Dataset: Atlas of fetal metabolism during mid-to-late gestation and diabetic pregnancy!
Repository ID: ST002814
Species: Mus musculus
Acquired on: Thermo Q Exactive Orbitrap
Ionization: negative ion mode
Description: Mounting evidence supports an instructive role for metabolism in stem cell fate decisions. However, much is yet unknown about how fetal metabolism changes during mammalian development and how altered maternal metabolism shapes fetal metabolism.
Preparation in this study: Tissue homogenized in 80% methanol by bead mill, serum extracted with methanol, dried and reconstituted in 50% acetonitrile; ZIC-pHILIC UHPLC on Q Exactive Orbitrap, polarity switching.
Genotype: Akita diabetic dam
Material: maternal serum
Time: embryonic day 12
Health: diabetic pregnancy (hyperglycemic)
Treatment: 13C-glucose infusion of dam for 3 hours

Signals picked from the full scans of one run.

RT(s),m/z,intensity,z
593,102.0625,4.0e4,-
593,102.0365,4.0e4,-
597,290.9434,2.9e5,-
597,477.0731,2.6e5,-
597,118.9968,1.3e5,-
597,184.9839,1.0e5,-
600,94.9687,2.4e4,-
603,431.0140,3.2e5,-
603,84.0075,2.6e5,-
603,201.1341,2.5e5,-
603,449.0245,2.0e5,-
603,168.9795,1.6e5,-
603,329.0370,5.8e4,-
603,661.0934,4.0e4,-
603,425.0783,2.7e4,-
607,411.0403,3.6e5,-
607,190.0342,1.5e5,-
607,146.0442,1.2e5,-
607,335.0458,1.1e5,-
607,509.0171,1.1e5,-
607,525.9395,1.1e5,-
607,433.0222,9.8e4,-
607,467.9555,6.7e4,-
607,259.0211,6.2e4,-
607,427.0040,5.0e4,-
607,307.1499,4.8e4,-
607,530.9994,4.7e4,-
607,170.9953,4.5e4,-
607,112.0499,4.4e4,-
607,357.0276,2.7e4,-
607,524.1502,2.2e4,-
607,471.0065,2.0e4,-
610,194.9449,3.7e5,-
610,96.9585,2.6e5,-
610,165.0388,2.5e5,-
610,174.9453,2.5e5,-
610,176.9343,1.2e5,-
610,254.9121,1.1e5,-
610,115.0020,8.9e4,-
610,147.0282,6.5e4,-
610,313.0028,5.9e4,-
610,547.9211,4.5e4,-
610,184.9315,4.2e4,-
610,180.9505,4.2e4,-
610,282.0061,3.2e4,-
610,623.9162,3.2e4,-
610,455.0042,2.6e4,-
610,130.0493,2.4e4,-
610,276.9306,2.3e4,-
610,448.9858,2.0e4,-
610,527.9435,1.8e4,-
610,212.0389,1.7e4,-
610,334.8784,1.7e4,-
610,358.8853,1.6e4,-
610,200.9419,1.6e4,-
613,216.9269,1.9e5,-
613,236.0221,1.8e5,-
613,118.9499,1.6e5,-
613,158.9423,1.2e5,-
613,308.0561,1.2e5,-
613,122.9658,9.1e4,-
613,136.9604,8.5e4,-
613,314.9039,7.5e4,-
613,172.9564,6.6e4,-
613,224.9144,5.4e4,-
613,196.9274,5.2e4,-
613,238.9090,4.4e4,-
613,336.8859,4.3e4,-
613,292.9224,4.2e4,-
613,252.9230,4.1e4,-
613,188.9378,3.7e4,-
613,140.9765,3.7e4,-
613,286.0119,3.6e4,-
613,260.8909,3.4e4,-
613,276.8938,3.3e4,-
613,220.8983,3.2e4,-
613,259.0119,3.0e4,-
613,250.0356,2.9e4,-
613,174.9162,2.5e4,-
613,278.9191,2.2e4,-
613,356.8599,2.1e4,-
613,138.9399,2.1e4,-
613,294.9041,2.1e4,-
613,214.9380,2.1e4,-
613,232.9010,2.0e4,-
613,134.9238,1.9e4,-
613,98.9722,1.9e4,-
613,204.9118,1.8e4,-
613,298.9118,1.6e4,-
617,611.1416,4.4e5,1
617,257.9905,1.4e5,1
617,261.0006,1.0e5,-
617,175.0230,9.4e4,-
617,305.0674,7.1e4,-
617,709.1148,4.5e4,-
617,198.9527,4.0e4,-
617,206.0452,3.8e4,-
617,182.9461,3.2e4,-
617,166.9557,2.8e4,-
617,258.9192,2.0e4,-
617,172.9685,1.5e4,-
620,351.0552,3.4e5,1
620,216.9174,2.1e5,-
620,365.1182,9.6e4,-
620,186.9634,7.9e4,-
620,270.9242,6.6e4,-
620,314.8946,6.6e4,-
620,238.8995,6.0e4,-
620,411.0300,5.0e4,-
620,254.8730,4.9e4,-
620,166.9736,3.6e4,-
620,354.0652,3.5e4,-
620,358.9539,2.2e4,-
620,294.8952,2.1e4,-
620,159.0648,1.5e4,-
624,118.9404,4.8e5,-
624,194.9342,3.6e5,-
624,158.9328,8.2e4,-
624,314.8843,6.9e4,-
624,182.9291,3.8e4,-
624,272.9132,3.8e4,-
624,218.9428,3.6e4,-
624,426.9947,2.3e4,-
624,306.9965,2.2e4,-
624,310.0421,1.8e4,-
627,138.9690,3.1e5,-
627,96.9699,2.7e5,-
627,307.0770,1.6e5,-
627,96.9456,7.9e4,-
627,405.0435,7.9e4,-
627,194.8890,6.3e4,-
627,79.9553,5.3e4,-
627,134.9143,4.8e4,-
627,94.9913,3.5e4,-
627,294.8850,3.1e4,-
627,136.9509,3.0e4,-
627,154.0856,2.8e4,-
627,216.9418,2.4e4,-
627,246.9602,2.2e4,-
627,228.2035,1.7e4,-
627,234.8788,1.7e4,-
627,170.0807,1.4e4,-
631,174.9358,5.6e5,-
631,195.9253,5.2e5,-
631,336.8572,5.2e5,-
631,434.8231,3.1e5,-
631,292.8937,2.8e5,-
631,97.9578,2.5e5,-
631,412.8412,2.4e5,-
631,316.8710,2.4e5,-
631,254.8929,2.3e5,-
631,218.9037,2.3e5,-
631,232.8819,2.0e5,-
631,176.9153,2.0e5,-
631,406.0133,1.8e5,-
631,330.8492,1.5e5,-
631,254.9025,1.4e5,-
631,503.9801,1.2e5,-
631,182.8969,1.2e5,-
631,456.8051,1.1e5,-
631,466.9700,8.3e4,1
631,450.7971,7.8e4,-
631,338.8527,6.6e4,-
631,252.9134,6.3e4,-
631,436.8187,6.2e4,-
631,198.9170,5.7e4,-
631,236.8824,5.7e4,-
631,374.8413,4.9e4,-
631,198.9259,4.6e4,-
631,217.9074,4.4e4,-
631,218.9120,4.3e4,-
631,623.9293,3.9e4,-
631,352.8695,3.5e4,-
631,316.8793,3.2e4,-
631,315.8743,3.1e4,-
631,175.9357,2.9e4,-
631,332.8451,2.7e4,-
631,586.9191,2.2e4,-
631,472.8175,2.1e4,-
631,213.0767,2.1e4,-
631,334.8686,1.9e4,-
631,236.8918,1.9e4,-
631,358.8664,1.9e4,-
631,114.9564,1.8e4,-
631,250.1437,1.7e4,-
631,193.1063,1.6e4,-
631,180.0651,1.5e4,-
634,369.0036,3.2e5,1
634,96.9471,3.0e5,-
634,183.9975,1.1e5,-
634,352.8310,8.5e4,-
634,525.9614,4.7e4,-
634,182.9735,3.6e4,-
634,368.0072,3.6e4,-
634,488.9519,3.6e4,-
634,472.7784,3.3e4,-
634,186.1123,2.2e4,-
634,205.1583,2.2e4,-
634,184.0597,2.0e4,-
634,120.9362,1.8e4,-
634,118.9025,1.5e4,-
637,194.9350,2.7e5,-
637,308.0467,1.5e5,-
637,258.9906,6.0e4,-
637,172.9815,4.2e4,-
637,367.0084,4.0e4,-
637,232.9748,2.7e4,-
637,180.9413,2.2e4,-
637,128.9784,2.0e4,-
641,310.9676,5.7e5,1
641,288.9859,4.7e5,1
641,85.0278,4.0e5,1
641,112.0103,2.9e5,-
641,176.0178,2.1e5,-
641,182.9904,1.2e5,-
641,132.0277,6.1e4,-
641,94.9913,4.4e4,-
641,128.0700,2.8e4,-
644,182.9540,9.2e4,-
644,162.9562,6.6e4,-
644,239.1388,5.9e4,-
644,182.9295,4.7e4,-
644,182.9456,4.0e4,-
644,429.0143,3.0e4,-
644,224.0814,2.9e4,-
644,381.2013,2.6e4,-
644,505.0903,2.6e4,-
644,389.0580,2.6e4,-
644,112.0387,2.2e4,-
644,185.0800,2.0e4,-
644,137.0339,1.9e4,-
644,142.0857,1.8e4,-
644,121.0391,1.6e4,-
644,116.9054,1.5e4,-
648,294.9920,4.5e5,1
648,421.0007,3.2e5,1
648,408.0365,3.0e5,1
648,619.0346,2.7e5,1
648,192.0307,2.5e5,-
648,503.0034,2.3e5,1
648,217.0143,2.2e5,1
648,406.9900,2.0e5,-
648,372.9689,1.4e5,1
648,147.0281,1.3e5,-
648,95.0046,1.3e5,-
648,402.1055,1.3e5,1
648,293.9961,1.3e5,-
648,425.0011,1.2e5,-
648,183.0291,1.2e5,-
648,114.0171,1.0e5,-
648,264.9508,9.5e4,-
648,84.0201,8.8e4,-
648,216.0188,8.1e4,-
648,128.0098,6.8e4,-
648,244.9632,6.5e4,-
648,154.9969,6.0e4,-
648,616.1134,5.8e4,-
648,635.0076,5.6e4,-
648,374.9576,4.8e4,-
648,288.9949,4.5e4,-
648,500.0818,4.5e4,-
648,636.0111,4.3e4,-
648,171.1012,4.2e4,-
648,131.0333,4.0e4,-
648,184.9875,4.0e4,-
648,284.2663,3.7e4,-
648,148.0317,3.4e4,-
648,738.9915,3.3e4,-
648,619.9891,3.1e4,-
648,833.0424,3.1e4,-
648,142.0492,2.9e4,-
648,99.0071,2.8e4,-
648,383.0451,2.5e4,-
648,119.0333,2.4e4,-
648,296.9811,2.1e4,-
648,144.0649,1.6e4,-
651,191.0323,2.5e5,1
651,407.0030,1.4e5,1
651,175.0233,1.4e5,-
651,524.9855,1.3e5,1
651,330.9510,7.0e4,-
651,526.9475,5.8e4,-
651,250.9852,5.2e4,-
651,312.9410,5.1e4,-
651,371.9725,4.9e4,-
651,338.9870,4.8e4,-
651,717.0104,4.1e4,-
651,130.9969,3.8e4,-
651,442.9825,3.3e4,-
651,184.9509,3.3e4,-
651,330.9973,3.1e4,-
651,232.9867,2.9e4,-
651,622.9595,2.8e4,-
651,600.9793,2.7e4,-
651,540.9579,2.3e4,-
651,641.0150,2.2e4,-
651,504.9811,2.2e4,-
651,261.1484,2.2e4,-
651,135.9434,1.9e4,-
651,120.0649,1.7e4,-
651,141.0904,1.5e4,-
651,166.0647,1.4e4,-
651,102.0261,1.4e4,-
654,189.1234,1.6e5,-
654,427.0083,1.5e5,1
654,182.9373,1.1e5,-
654,182.8985,1.1e5,-
654,228.9740,7.5e4,-
654,169.0105,4.6e4,-
654,182.9796,3.4e4,-
657,191.0439,9.7e4,-
657,408.9542,6.6e4,-
657,312.9534,1.7e4,-
661,131.0809,4.7e5,1
661,310.9771,2.6e5,1
661,251.0402,1.3e5,-
661,171.0734,7.3e4,-
661,424.0877,3.8e4,1
661,367.0715,3.0e4,-
661,430.9361,2.6e4,-
661,347.0659,2.5e4,-
661,370.9434,2.0e4,-
661,161.0919,1.8e4,-
661,215.0658,1.5e4,-
664,246.9904,5.4e4,-
664,273.0223,3.8e4,-
664,184.9510,3.0e4,-
664,191.0347,2.7e4,-
664,370.9986,2.4e4,-
664,348.9327,2.4e4,-
664,313.0638,2.3e4,-
664,230.9849,1.7e4,-
664,313.0145,1.6e4,-
664,452.9175,1.5e4,-
667,234.9823,1.8e5,1
667,332.9588,1.1e5,1
667,182.9546,9.0e4,-
667,73.0279,3.7e4,-
667,250.9561,3.6e4,-
667,182.9943,2.6e4,-
667,182.9759,2.0e4,-
671,274.9751,5.9e4,-
671,354.9408,2.5e4,-
671,340.9463,1.6e4,-
674,94.9914,6.1e4,-
674,187.1188,4.4e4,-
677,183.0272,1.0e5,-
677,194.9448,8.0e4,-
677,184.9344,3.0e4,-
681,386.0317,8.9e4,-
681,199.1048,6.5e4,-
681,243.0950,4.1e4,-
681,254.9119,2.7e4,-
681,261.0063,2.3e4,-
681,276.8938,2.2e4,-
681,94.9688,2.1e4,-
681,399.0299,1.7e4,-
685,159.1122,1.6e5,1
685,279.0714,1.1e5,-
685,301.0533,4.3e4,-
685,265.0771,3.4e4,-
685,305.0691,2.2e4,-
685,118.9404,2.0e4,-
688,162.8917,6.1e4,-
688,237.8699,5.8e4,-
688,160.8910,4.0e4,-
688,239.8701,3.8e4,-
688,159.8923,3.7e4,-
688,158.8914,2.2e4,-
692,240.8695,9.2e4,-
692,183.0306,6.4e4,-
692,238.8688,5.9e4,-
692,234.8708,5.3e4,-
692,242.8715,4.0e4,-
692,156.8932,3.3e4,-
692,236.8689,3.3e4,-
692,161.8924,2.3e4,-
692,164.8938,2.2e4,-
692,262.8516,1.4e4,-
695,248.0222,1.0e5,1
695,196.9274,5.6e4,-
695,204.0319,3.2e4,-
695,182.9473,2.6e4,-
695,238.9091,2.5e4,-
695,198.9160,2.4e4,-
695,220.8982,1.6e4,-
699,188.9378,1.6e5,-
699,174.9454,1.5e5,-
699,158.9424,1.4e5,-
699,224.9144,9.7e4,-
699,228.9305,7.8e4,-
699,250.0354,7.6e4,-
699,136.9605,6.9e4,-
699,166.9558,6.5e4,-
699,206.9484,5.6e4,-
699,182.9301,5.4e4,-
699,134.9714,4.3e4,-
699,236.9201,3.5e4,-
699,180.9507,3.5e4,-
699,260.8911,3.0e4,-
